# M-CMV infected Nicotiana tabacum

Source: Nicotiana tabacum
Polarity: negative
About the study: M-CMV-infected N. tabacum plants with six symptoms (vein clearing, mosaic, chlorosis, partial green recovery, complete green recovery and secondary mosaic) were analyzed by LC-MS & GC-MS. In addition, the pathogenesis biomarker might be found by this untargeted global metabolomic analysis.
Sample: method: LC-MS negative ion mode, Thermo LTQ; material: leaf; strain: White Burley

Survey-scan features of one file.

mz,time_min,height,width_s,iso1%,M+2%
311.2,2.21,7.0e2,8,-,-
357.2,2.23,8.1e2,4,-,-
411.3,2.24,2.1e3,2,-,-
247.1,2.24,1.3e3,3,-,-
605.1,2.24,7.9e2,3,-,-
451.4,2.24,1.0e3,4,-,-
603.0,2.24,8.7e2,3,-,-
365.2,2.24,6.8e2,5,-,-
288.9,2.25,2.7e3,3,-,-
389.2,2.25,9.3e2,3,-,-
417.3,2.26,1.6e3,2,-,-
263.1,2.26,1.6e3,4,-,-
268.1,2.26,1.4e3,2,-,-
238.1,2.26,6.5e2,5,-,-
461.2,2.27,1.5e3,2,-,-
233.1,2.27,9.7e2,17,-,-
270.2,2.28,1.5e3,2,-,-
192.3,2.28,1.3e3,12,-,-
224.3,2.28,9.5e2,4,-,-
272.3,2.28,6.7e2,6,-,-
406.4,2.28,6.6e2,3,-,-
493.2,2.28,6.5e2,6,-,-
463.3,2.28,6.2e2,2,-,-
368.1,2.29,4.9e3,2,33,-
407.2,2.29,1.7e3,3,40,-
367.4,2.29,1.1e3,4,-,-
415.3,2.29,1.0e3,3,-,-
414.2,2.29,8.5e2,3,-,-
350.1,2.29,8.4e2,3,-,-
390.2,2.29,7.5e2,3,-,-
336.3,2.29,2.9e3,3,-,-
218.1,2.29,1.2e3,3,-,-
330.2,2.29,7.1e2,2,-,-
321.2,2.30,2.1e3,2,-,-
385.2,2.30,1.3e3,2,-,-
592.1,2.30,1.1e3,3,35,-
196.1,2.30,7.6e2,4,-,-
388.5,2.30,6.6e2,7,-,-
455.2,2.31,3.2e3,3,30,-
236.6,2.31,1.6e3,7,-,-
